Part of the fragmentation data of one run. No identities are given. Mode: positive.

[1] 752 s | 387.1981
387.200 <100>
385.298 <9>
385.262 <32>
385.235 <21>
385.069 <11>
382.421 <10>
342.784 <9>
341.197 <11>
341.175 <8>
339.348 <11>
242.831 <7>
185.052 <9>
150.128 <7>
80.943 <10>

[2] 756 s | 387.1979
387.199 <100>
385.259 <31>
384.415 <7>
384.381 <8>
346.992 <8>
341.189 <17>
330.322 <8>
329.318 <10>
271.130 <8>
246.978 <9>
229.926 <8>
151.146 <8>
122.094 <7>
80.947 <8>

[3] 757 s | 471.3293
471.330 <100>
469.333 <12>
441.346 <10>
430.231 <12>
425.237 <10>
410.779 <10>
306.817 <12>
304.915 <9>
239.113 <10>
214.968 <9>
203.033 <10>
192.084 <9>
120.004 <9>
107.967 <9>

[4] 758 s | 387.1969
387.198 <100>
385.256 <44>
340.773 <12>
329.337 <11>
329.190 <10>
328.014 <11>
322.336 <16>
311.293 <15>
238.190 <10>
214.102 <10>
184.887 <10>
171.041 <11>
147.082 <9>
80.948 <35>

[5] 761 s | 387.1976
387.200 <100>
385.252 <29>
385.199 <8>
385.177 <6>
370.316 <9>
361.784 <8>
348.982 <8>
342.765 <5>
339.352 <7>
329.327 <7>
321.316 <9>
265.013 <9>
218.920 <6>
216.922 <7>

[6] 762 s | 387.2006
387.200 <100>
385.698 <7>
385.296 <10>
385.257 <57>
383.161 <7>
364.712 <8>
339.898 <10>
295.180 <8>
268.262 <7>
259.047 <7>
218.917 <7>
190.901 <7>
95.084 <7>
80.948 <7>

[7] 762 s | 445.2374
445.235 <100>
443.326 <19>
407.016 <9>
399.236 <15>
398.981 <7>
372.238 <8>
344.058 <7>
334.093 <8>
287.055 <7>
269.872 <7>
215.065 <7>
208.899 <7>
85.103 <9>
83.083 <7>

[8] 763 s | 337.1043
337.103 <100>
317.155 <9>
311.893 <10>
310.051 <8>
302.835 <5>
296.270 <8>
294.903 <12>
270.992 <9>
251.912 <10>
242.854 <5>
184.890 <6>
141.124 <9>
139.152 <12>
118.874 <8>

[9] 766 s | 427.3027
427.302 <100>
425.298 <7>
366.818 <8>
317.687 <9>
317.246 <7>
258.893 <10>
247.131 <7>
215.138 <10>
210.928 <7>
195.136 <8>
179.979 <9>
177.086 <10>
165.089 <16>
109.095 <7>

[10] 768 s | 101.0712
101.072 <100>
98.010 <29>

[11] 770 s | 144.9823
144.981 <70>
135.988 <5>
132.955 <12>
131.953 <9>
127.952 <7>
121.967 <100>
118.970 <7>
117.977 <9>
98.098 <11>

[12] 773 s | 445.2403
445.243 <100>
443.336 <27>
443.309 <15>
443.214 <7>
431.311 <10>
321.168 <8>
284.791 <11>
281.719 <7>
275.801 <9>
244.846 <7>
184.891 <14>
181.087 <12>
148.937 <8>
107.964 <17>

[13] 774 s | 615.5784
615.580 <100>
613.715 <4>
612.894 <5>
612.858 <7>
612.400 <8>
611.877 <8>
532.701 <5>
462.777 <4>
450.026 <4>
448.716 <3>
400.744 <4>
365.136 <4>
190.903 <5>
117.960 <4>

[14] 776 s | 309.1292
309.133 <100>
307.118 <11>
273.078 <11>
266.289 <9>
249.156 <10>
243.101 <9>
241.141 <9>
159.968 <12>
138.909 <11>
123.118 <15>
98.916 <10>
90.976 <10>
82.934 <11>
80.951 <11>

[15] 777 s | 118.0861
118.086 <100>
117.960 <13>
116.976 <4>
116.935 <4>

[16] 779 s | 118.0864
118.087 <100>
76.935 <9>

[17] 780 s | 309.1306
309.132 <100>
307.004 <9>
285.990 <11>
275.044 <10>
271.272 <7>
243.943 <8>
240.258 <6>
197.049 <6>
184.981 <6>
158.955 <14>
148.932 <12>
140.960 <8>
137.007 <8>
80.949 <27>

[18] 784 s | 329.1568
329.157 <100>
291.013 <8>
285.302 <9>
282.279 <8>
281.898 <14>
279.898 <7>
264.241 <9>
261.894 <14>
258.886 <9>
235.892 <12>
213.977 <10>
194.867 <7>
89.069 <8>
80.950 <7>

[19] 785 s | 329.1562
329.157 <100>
327.122 <9>
286.307 <21>
284.790 <11>
281.901 <13>
270.921 <12>
267.886 <12>
264.131 <10>
263.881 <19>
255.910 <12>
235.902 <18>
223.865 <8>
162.906 <30>
90.977 <8>

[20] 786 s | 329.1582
329.156 <100>
327.392 <14>
327.208 <17>
327.071 <11>
286.781 <15>
281.899 <10>
280.922 <14>
263.885 <23>
263.840 <11>
162.909 <20>
143.969 <18>
118.969 <11>
117.971 <11>
90.979 <17>

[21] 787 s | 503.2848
503.284 <100>
501.394 <5>
501.327 <24>
500.344 <5>
461.032 <5>
411.282 <5>
400.755 <5>
333.856 <6>
309.174 <7>
211.217 <9>
189.182 <7>
166.924 <5>
163.112 <5>
138.909 <5>

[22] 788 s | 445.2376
445.241 <100>
443.298 <22>
443.143 <7>
402.959 <9>
400.246 <18>
399.248 <8>
381.800 <8>
369.933 <7>
350.129 <9>
249.065 <7>
236.991 <7>
119.958 <7>
112.039 <7>
80.950 <9>

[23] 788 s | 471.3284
471.328 <100>
469.334 <20>
469.194 <11>
432.305 <9>
429.851 <11>
421.826 <8>
367.794 <10>
359.071 <10>
284.813 <10>
252.050 <8>
142.047 <8>
104.997 <8>
93.069 <9>
80.948 <8>

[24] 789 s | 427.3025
427.301 <100>
425.299 <28>
401.010 <11>
397.210 <13>
382.305 <11>
378.900 <11>
363.823 <11>
286.798 <12>
261.978 <19>
241.884 <11>
205.121 <11>
198.864 <10>
190.903 <12>
184.884 <18>

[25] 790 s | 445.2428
445.242 <100>
443.338 <53>
443.295 <10>
403.004 <6>
397.964 <6>
394.413 <6>
360.789 <6>
343.204 <8>
341.195 <6>
329.975 <6>
318.979 <6>
253.978 <8>
162.900 <8>
80.952 <12>

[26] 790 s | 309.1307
309.129 <100>
307.223 <15>
268.978 <6>
267.142 <7>
263.090 <7>
240.858 <12>
224.889 <10>
223.079 <6>
214.022 <9>
184.097 <5>
180.872 <9>
166.126 <6>
140.957 <6>
123.115 <10>

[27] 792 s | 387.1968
387.197 <100>
385.258 <54>
384.268 <11>
356.813 <7>
341.150 <6>
333.020 <7>
331.304 <7>
288.131 <7>
284.080 <6>
283.149 <7>
225.113 <8>
184.894 <6>
163.964 <10>
80.946 <14>

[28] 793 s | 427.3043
427.304 <100>
425.292 <13>
395.235 <12>
369.801 <9>
360.786 <7>
304.995 <7>
266.850 <8>
259.003 <7>
193.103 <7>
141.092 <9>
119.979 <10>
109.103 <8>
107.969 <8>
80.948 <8>

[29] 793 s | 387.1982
387.201 <100>
385.328 <9>
385.292 <26>
385.255 <52>
371.944 <9>
341.195 <11>
322.314 <8>
283.166 <8>
268.821 <7>
216.924 <13>
216.083 <11>
184.892 <7>
180.920 <7>
80.949 <16>

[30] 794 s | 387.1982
387.195 <100>
385.253 <54>
367.000 <6>
361.820 <5>
341.193 <23>
338.985 <8>
325.804 <7>
304.827 <7>
301.110 <6>
284.785 <6>
242.835 <5>
224.245 <5>
216.924 <6>
213.014 <6>

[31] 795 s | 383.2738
383.276 <100>
346.881 <8>
339.350 <12>
338.344 <18>
325.964 <9>
285.160 <9>
231.212 <10>
218.923 <12>
190.901 <10>
177.089 <11>
169.067 <11>
137.133 <8>
116.968 <9>
81.070 <11>

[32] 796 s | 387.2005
387.201 <100>
385.430 <5>
385.289 <9>
385.257 <38>
342.773 <5>
341.187 <10>
302.974 <5>
283.150 <8>
259.023 <6>
248.998 <5>
216.928 <6>
168.073 <6>
117.974 <5>
90.979 <5>

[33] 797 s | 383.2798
383.279 <100>
366.147 <8>
358.227 <7>
338.337 <15>
324.981 <8>
283.150 <7>
277.296 <8>
267.123 <7>
214.059 <9>
193.059 <9>
190.994 <13>
181.131 <9>
148.935 <7>
147.055 <7>

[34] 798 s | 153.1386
153.137 <100>
125.107 <4>

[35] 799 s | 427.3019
427.302 <100>
425.367 <6>
383.233 <5>
367.164 <5>
310.831 <5>
247.049 <5>
226.957 <5>
218.819 <9>
215.181 <5>
175.110 <6>
90.977 <10>
90.951 <5>
82.073 <6>
80.947 <7>

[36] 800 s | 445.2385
445.242 <100>
443.334 <22>
443.301 <12>
400.232 <4>
399.235 <8>
378.915 <5>
362.052 <4>
356.171 <7>
295.197 <5>
291.134 <6>
278.990 <4>
227.067 <5>
107.973 <6>
80.948 <5>

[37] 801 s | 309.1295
309.132 <100>
293.295 <10>
288.855 <7>
270.279 <7>
270.254 <7>
270.122 <6>
267.147 <10>
215.018 <6>
200.013 <8>
191.903 <6>
140.899 <34>
90.979 <8>
82.945 <7>
80.946 <22>

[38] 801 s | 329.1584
329.158 <100>
327.287 <10>
327.232 <9>
283.151 <10>
263.887 <14>
258.887 <12>
257.903 <8>
240.877 <11>
236.883 <10>
230.892 <9>
217.892 <11>
206.806 <9>
204.943 <9>
158.967 <8>

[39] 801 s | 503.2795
503.285 <100>
501.320 <17>
501.275 <5>
474.780 <6>
458.423 <5>
458.288 <10>
406.220 <6>
388.231 <4>
320.764 <5>
285.786 <5>
285.082 <4>
207.992 <5>
171.068 <6>
107.969 <5>

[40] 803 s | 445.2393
445.243 <100>
443.336 <27>
440.696 <6>
406.814 <7>
405.224 <5>
400.234 <6>
399.228 <18>
385.106 <5>
343.039 <6>
304.970 <7>
299.115 <6>
162.907 <5>
135.004 <6>
80.950 <8>

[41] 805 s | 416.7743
415.244 <14>
415.172 <19>
369.223 <12>
317.173 <13>
286.115 <11>
267.097 <11>
259.059 <10>
251.908 <15>
251.077 <12>
248.856 <10>
224.163 <10>
190.912 <14>
82.944 <10>
80.948 <100>

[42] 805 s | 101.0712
101.072 <100>
98.008 <19>

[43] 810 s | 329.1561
329.152 <100>
287.911 <12>
286.993 <11>
283.143 <23>
263.902 <18>
253.902 <14>
235.896 <13>
191.902 <12>
190.901 <10>
173.018 <13>
163.055 <11>
158.967 <16>
90.977 <20>
90.965 <11>

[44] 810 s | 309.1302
309.128 <100>
291.192 <10>
231.072 <16>
175.985 <16>
174.059 <12>
165.087 <8>
163.071 <9>
160.047 <9>
142.904 <13>
140.956 <9>
140.906 <8>
90.982 <6>
85.105 <15>
80.947 <19>

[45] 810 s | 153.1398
153.137 <100>
139.082 <16>
138.980 <8>
137.100 <20>
83.058 <8>

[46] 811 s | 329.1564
329.156 <100>
286.316 <14>
284.827 <12>
281.890 <9>
263.893 <34>
261.100 <10>
253.905 <8>
235.899 <11>
220.937 <8>
212.871 <10>
192.875 <8>
177.164 <9>
162.023 <9>
90.977 <15>

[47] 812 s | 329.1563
329.158 <100>
327.211 <7>
327.167 <10>
327.119 <13>
319.142 <9>
305.235 <12>
287.873 <9>
283.157 <11>
258.887 <12>
255.909 <7>
240.876 <7>
212.879 <7>
211.883 <7>
90.977 <10>

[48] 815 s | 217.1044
217.107 <100>
201.112 <11>
200.117 <6>
194.983 <14>
176.954 <6>
175.955 <6>
169.956 <7>
151.943 <16>
150.137 <7>
135.923 <9>
133.935 <13>
108.986 <8>
90.980 <19>
80.946 <13>

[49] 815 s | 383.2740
383.276 <100>
381.265 <6>
381.173 <6>
339.378 <13>
338.340 <18>
327.137 <9>
323.004 <7>
295.847 <7>
217.068 <9>
169.973 <6>
142.114 <6>
139.967 <7>
104.993 <7>
82.951 <7>

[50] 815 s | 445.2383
445.241 <100>
443.333 <47>
399.222 <8>
342.779 <5>
334.037 <4>
309.916 <4>
307.174 <7>
226.116 <4>
216.925 <5>
213.002 <6>
209.020 <4>
203.046 <4>
190.898 <4>
90.978 <8>

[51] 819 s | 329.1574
327.299 <52>
327.099 <60>
306.848 <83>
286.321 <98>
257.888 <58>
254.998 <70>
253.903 <100>
239.935 <52>
212.152 <67>
175.018 <75>
162.906 <67>
157.093 <65>
119.961 <80>
80.950 <60>

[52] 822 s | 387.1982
387.201 <100>
385.261 <36>
385.192 <11>
381.815 <4>
352.970 <5>
339.335 <8>
259.970 <6>
216.926 <10>
197.061 <6>
191.899 <4>
110.108 <8>
98.958 <5>
97.068 <7>
85.096 <5>

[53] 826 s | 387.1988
387.197 <100>
385.258 <66>
384.967 <8>
368.983 <6>
341.196 <8>
341.173 <13>
285.824 <8>
245.061 <9>
216.922 <7>
162.901 <8>
161.004 <10>
116.959 <6>
90.976 <13>
80.946 <9>

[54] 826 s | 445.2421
445.244 <100>
443.300 <7>
443.243 <8>
443.168 <5>
401.469 <5>
399.238 <6>
398.950 <4>
277.134 <6>
219.891 <5>
210.013 <6>
184.893 <5>
162.056 <4>
160.970 <5>
80.949 <5>

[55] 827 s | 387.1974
387.198 <100>
385.255 <44>
353.173 <6>
341.193 <12>
341.132 <7>
339.350 <7>
267.095 <6>
238.105 <5>
216.926 <14>
187.096 <5>
179.976 <6>
135.113 <5>
123.125 <7>
82.947 <5>

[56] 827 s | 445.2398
445.242 <100>
443.334 <31>
399.228 <11>
399.122 <8>
383.210 <10>
342.211 <9>
316.987 <14>
308.965 <9>
255.053 <10>
203.875 <8>
184.886 <8>
133.085 <9>
107.967 <10>
80.949 <24>

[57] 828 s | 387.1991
387.202 <100>
385.256 <68>
385.206 <8>
341.195 <8>
304.983 <9>
275.693 <9>
260.942 <7>
217.048 <8>
184.859 <9>
118.972 <7>
102.073 <8>
90.977 <16>
83.021 <8>
80.948 <9>

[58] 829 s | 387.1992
387.200 <100>
385.254 <73>
341.195 <20>
319.218 <7>
305.090 <8>
252.878 <11>
242.947 <11>
216.919 <11>
162.905 <7>
140.961 <7>
139.081 <7>
133.970 <6>
82.949 <7>
80.949 <6>

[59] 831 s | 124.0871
124.087 <100>
78.033 <1>

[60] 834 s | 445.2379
445.235 <100>
443.303 <26>
442.321 <7>
400.238 <14>
399.236 <16>
382.697 <6>
370.923 <7>
341.192 <6>
295.187 <8>
190.903 <6>
182.895 <6>
132.976 <6>
107.968 <13>
80.949 <15>

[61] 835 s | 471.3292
471.327 <100>
469.025 <3>
428.959 <6>
409.780 <5>
347.981 <6>
336.940 <4>
275.067 <4>
213.067 <4>
207.007 <4>
138.906 <4>
133.979 <6>
90.975 <5>
89.059 <5>
82.948 <4>

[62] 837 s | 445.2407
445.241 <100>
443.332 <22>
402.786 <4>
399.232 <16>
396.462 <4>
278.820 <5>
275.881 <5>
261.229 <4>
216.930 <8>
206.898 <5>
205.064 <8>
164.930 <4>
82.943 <4>
80.946 <7>

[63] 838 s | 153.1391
153.141 <100>
113.109 <9>

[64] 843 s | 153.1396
153.137 <100>
124.092 <14>
110.072 <9>

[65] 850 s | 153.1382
153.138 <100>
109.100 <4>

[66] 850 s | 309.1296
307.227 <31>
268.976 <34>
250.964 <27>
240.919 <25>
228.171 <29>
222.972 <35>
213.963 <25>
195.080 <26>
172.973 <28>
162.995 <34>
140.903 <100>
87.043 <30>
82.945 <60>
80.947 <83>

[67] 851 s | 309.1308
309.131 <100>
307.141 <8>
306.856 <7>
270.316 <8>
270.276 <7>
240.893 <9>
238.119 <12>
223.092 <7>
141.071 <8>
140.906 <8>
140.882 <7>
132.975 <8>
90.978 <10>
80.949 <14>

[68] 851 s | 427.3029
427.304 <100>
425.288 <11>
425.222 <18>
402.994 <13>
386.848 <10>
378.784 <8>
342.766 <8>
297.217 <8>
281.046 <11>
226.952 <14>
222.028 <8>
200.961 <11>
190.905 <7>
180.873 <9>

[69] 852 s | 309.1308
309.131 <100>
307.152 <11>
307.093 <8>
292.073 <8>
268.299 <8>
234.890 <8>
226.969 <10>
218.890 <9>
208.909 <9>
133.975 <8>
132.985 <9>
90.977 <17>
82.945 <12>
80.948 <25>

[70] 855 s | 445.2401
445.242 <100>
443.328 <11>
443.243 <6>
399.231 <21>
378.291 <10>
353.197 <9>
341.201 <7>
306.895 <10>
264.893 <8>
253.142 <8>
216.922 <7>
158.930 <6>
90.863 <8>
82.951 <7>

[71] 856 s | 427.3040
427.309 <100>
424.357 <5>
383.335 <4>
379.111 <5>
258.884 <9>
226.951 <12>
208.918 <5>
184.981 <7>
184.887 <9>
135.006 <4>
131.014 <4>
123.942 <4>
90.977 <15>
89.050 <5>

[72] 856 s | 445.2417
445.241 <100>
443.344 <17>
442.346 <5>
442.290 <7>
399.229 <8>
391.201 <6>
380.982 <5>
352.685 <5>
252.976 <5>
240.966 <7>
218.910 <9>
216.921 <6>
210.034 <5>
107.966 <9>

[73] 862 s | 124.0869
124.087 <100>
107.058 <2>

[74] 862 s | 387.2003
387.197 <100>
385.263 <58>
348.962 <8>
341.199 <9>
340.351 <6>
303.067 <6>
216.927 <9>
208.910 <6>
176.067 <6>
169.049 <6>
162.909 <6>
146.998 <8>
140.121 <7>
90.975 <21>

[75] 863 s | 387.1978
387.201 <100>
385.254 <38>
385.179 <6>
342.904 <6>
342.201 <5>
341.193 <12>
317.977 <6>
218.930 <8>
216.920 <20>
208.249 <6>
200.952 <5>
190.907 <7>
150.007 <5>
145.048 <5>

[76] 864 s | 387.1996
387.197 <100>
385.289 <15>
385.254 <43>
385.022 <6>
354.187 <7>
341.191 <14>
283.150 <7>
218.917 <6>
216.922 <21>
190.907 <6>
165.041 <7>
161.025 <7>
82.948 <7>
80.948 <13>

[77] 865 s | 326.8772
294.183 <12>
286.970 <11>
285.288 <15>
262.898 <11>
261.892 <40>
260.950 <11>
259.926 <15>
253.918 <10>
230.851 <13>
201.905 <17>
190.909 <16>
158.965 <73>
101.079 <10>
90.976 <100>

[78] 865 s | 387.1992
387.196 <100>
385.305 <6>
385.260 <39>
385.214 <5>
342.777 <6>
341.195 <18>
316.916 <9>
283.153 <5>
251.955 <5>
218.921 <11>
217.093 <7>
216.920 <12>
216.885 <5>
80.944 <5>

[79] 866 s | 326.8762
325.264 <23>
286.899 <10>
283.315 <11>
281.896 <10>
279.038 <10>
261.894 <15>
228.967 <11>
184.981 <12>
158.963 <62>
146.907 <10>
122.993 <12>
116.976 <23>
107.967 <15>
90.977 <100>

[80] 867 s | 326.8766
325.276 <6>
325.132 <7>
320.000 <7>
286.325 <10>
283.130 <10>
279.908 <12>
265.912 <8>
263.878 <7>
261.897 <13>
238.881 <7>
184.986 <6>
158.966 <43>
111.117 <7>
90.977 <100>

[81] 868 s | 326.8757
325.222 <8>
286.904 <6>
283.312 <6>
279.904 <15>
266.215 <9>
258.877 <6>
252.198 <6>
238.888 <8>
234.902 <6>
216.927 <13>
184.888 <7>
158.965 <69>
132.989 <9>
90.976 <100>

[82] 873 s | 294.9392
249.225 <13>
248.071 <9>
226.951 <100>
226.871 <13>
226.829 <10>
225.178 <12>
162.045 <11>
158.962 <28>
139.151 <13>
138.907 <15>
124.050 <9>
101.023 <11>
90.977 <23>
80.951 <9>

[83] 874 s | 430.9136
429.324 <17>
429.280 <26>
428.306 <11>
362.916 <7>
294.944 <15>
293.869 <7>
252.875 <9>
226.951 <100>
226.918 <12>
184.883 <12>
158.964 <29>
154.054 <7>
91.980 <6>
90.977 <42>

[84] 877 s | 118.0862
118.085 <100>
85.946 <11>

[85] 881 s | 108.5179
106.014 <50>
100.013 <15>
98.014 <62>
97.010 <100>
88.004 <18>

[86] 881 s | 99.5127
98.008 <4>
97.010 <100>
96.870 <3>
88.005 <29>
79.000 <11>
75.939 <4>

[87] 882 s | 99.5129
98.006 <28>
97.097 <3>
97.010 <100>
96.988 <4>
96.014 <5>
89.003 <4>
88.005 <25>
87.003 <4>
84.941 <2>
78.998 <2>
74.938 <4>

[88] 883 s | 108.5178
106.015 <14>
105.015 <6>
101.013 <6>
99.014 <11>
98.014 <100>
97.013 <11>
96.046 <8>
96.010 <74>
95.013 <22>
90.948 <10>
90.033 <6>
88.015 <7>
87.005 <46>
86.006 <6>

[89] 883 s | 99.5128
98.011 <15>
97.009 <100>
96.066 <3>
96.010 <20>
89.002 <4>
88.024 <14>
88.005 <19>
87.006 <24>
79.017 <4>
79.000 <7>
74.938 <3>

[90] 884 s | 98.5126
97.010 <31>
96.030 <2>
96.010 <100>
95.015 <6>
92.861 <3>
90.950 <7>
88.026 <5>
88.006 <7>
87.005 <47>
86.984 <5>
86.007 <4>
78.996 <3>
77.999 <3>

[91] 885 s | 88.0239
86.010 <95>
78.002 <100>
74.935 <39>

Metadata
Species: Mus musculus
Instrument: maXis
Run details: material: cecum
Dataset: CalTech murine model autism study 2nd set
